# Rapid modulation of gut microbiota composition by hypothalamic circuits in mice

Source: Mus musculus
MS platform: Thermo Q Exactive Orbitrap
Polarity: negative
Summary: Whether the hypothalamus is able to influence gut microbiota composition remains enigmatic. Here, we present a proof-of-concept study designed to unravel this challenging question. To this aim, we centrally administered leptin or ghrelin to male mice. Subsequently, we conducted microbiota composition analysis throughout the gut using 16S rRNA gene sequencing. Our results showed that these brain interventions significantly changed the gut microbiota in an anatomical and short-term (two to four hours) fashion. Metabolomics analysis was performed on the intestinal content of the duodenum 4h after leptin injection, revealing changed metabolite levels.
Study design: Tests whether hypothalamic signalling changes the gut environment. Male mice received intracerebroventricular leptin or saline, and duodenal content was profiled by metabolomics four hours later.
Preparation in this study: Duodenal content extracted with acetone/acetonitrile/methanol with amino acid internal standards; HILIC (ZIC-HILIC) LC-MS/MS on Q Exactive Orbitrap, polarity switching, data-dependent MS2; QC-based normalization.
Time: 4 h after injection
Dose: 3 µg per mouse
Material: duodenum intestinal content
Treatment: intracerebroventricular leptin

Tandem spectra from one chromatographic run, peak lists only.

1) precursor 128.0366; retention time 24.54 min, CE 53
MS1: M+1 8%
128.0370 999
70.8978 242
74.8091 231

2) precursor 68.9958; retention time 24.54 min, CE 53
55.7033 999

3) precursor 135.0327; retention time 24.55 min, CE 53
92.0259 999
135.0328 679
65.0146 361
89.0249 294
61.0505 142

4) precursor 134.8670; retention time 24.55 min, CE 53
134.8666 999
92.0261 436
89.0251 267
65.0145 241
91.9931 110
77.1099 104
65.9742 81

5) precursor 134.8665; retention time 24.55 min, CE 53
134.8669 999
92.0262 426
89.0252 266
65.0146 187
84.9081 98
69.9150 87

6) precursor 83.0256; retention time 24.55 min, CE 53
83.0257 999
72.1196 166

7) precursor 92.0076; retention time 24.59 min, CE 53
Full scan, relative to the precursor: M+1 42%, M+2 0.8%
77.8035 999
82.4847 937
67.3905 886
59.1593 884
54.4555 866
59.2215 864
74.3092 854
69.0240 850
83.5516 848

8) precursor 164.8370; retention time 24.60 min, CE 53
164.8376 999
78.9596 348
91.9913 285
86.0428 199
96.9612 196
104.0611 186

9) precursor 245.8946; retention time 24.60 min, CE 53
61.9884 999

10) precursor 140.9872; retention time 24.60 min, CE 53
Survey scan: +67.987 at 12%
91.9920 999
133.7973 863
98.6927 783
76.8336 747
54.1281 611

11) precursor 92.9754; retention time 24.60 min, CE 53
66.3051 999
84.3342 964
90.9221 898
80.5308 896
73.2257 850
53.3161 834

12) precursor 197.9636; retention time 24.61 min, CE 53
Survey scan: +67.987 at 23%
61.9883 999
68.9958 104
91.9912 69
141.1177 49
184.0922 47
166.0002 44
71.9757 43

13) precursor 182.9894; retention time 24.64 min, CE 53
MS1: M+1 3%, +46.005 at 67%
68.9958 999
112.9871 262

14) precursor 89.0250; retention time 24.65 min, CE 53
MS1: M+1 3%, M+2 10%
89.0251 999
71.0143 31
65.0920 18
56.9537 17

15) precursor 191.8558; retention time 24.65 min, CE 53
61.9883 999
145.8634 380
163.8744 311
73.0328 52
91.9924 45
134.0323 41

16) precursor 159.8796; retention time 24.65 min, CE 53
61.9884 999
141.8694 655
159.8802 538
91.9896 144
116.0367 116
111.9764 112
76.0550 95

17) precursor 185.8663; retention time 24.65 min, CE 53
61.9882 999
139.8742 529
157.8854 346
91.9920 156
57.9758 119

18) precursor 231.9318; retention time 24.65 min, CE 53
61.9883 999
99.9268 148
201.1548 94
65.0732 89
88.9214 78

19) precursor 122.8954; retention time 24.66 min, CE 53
122.8957 999
118.7011 893
66.9743 881
91.9924 806
54.3295 697

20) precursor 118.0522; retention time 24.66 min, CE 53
74.0251 999
62.4293 656

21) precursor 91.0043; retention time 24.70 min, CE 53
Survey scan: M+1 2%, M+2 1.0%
84.4017 999
50.4652 995
67.0986 869
86.5145 859
68.7183 798
79.7805 789
53.7036 730

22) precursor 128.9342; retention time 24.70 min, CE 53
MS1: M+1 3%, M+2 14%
84.9438 999
54.5570 121
69.3619 118
75.2549 115
68.4386 108
50.9187 101

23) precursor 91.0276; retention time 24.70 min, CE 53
88.3132 999
74.0930 952
72.9761 943
54.1152 935
58.8794 923
50.8829 882
53.7242 857

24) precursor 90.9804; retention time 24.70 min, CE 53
63.3382 999
50.0678 882

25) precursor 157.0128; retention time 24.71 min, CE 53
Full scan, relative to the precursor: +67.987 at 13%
89.0253 999
86.7132 327
91.9915 308
108.1857 231
80.4356 187
56.2668 178

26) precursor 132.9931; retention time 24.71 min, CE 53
68.9959 999
91.9921 210
67.0637 113
62.9262 99

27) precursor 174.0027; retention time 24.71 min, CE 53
61.9884 999
148.0934 75
56.0540 66
60.0842 57

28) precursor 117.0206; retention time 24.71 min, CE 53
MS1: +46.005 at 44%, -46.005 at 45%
73.0298 999
99.9269 335
51.3686 174

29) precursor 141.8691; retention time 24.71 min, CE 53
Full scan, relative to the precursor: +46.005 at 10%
67.2112 999
104.9312 999
91.9891 948
133.9394 948
84.1447 925
68.4871 924
104.6870 914
64.5337 872
59.7149 867
74.4909 840
64.4561 783

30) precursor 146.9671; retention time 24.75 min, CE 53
61.9884 999
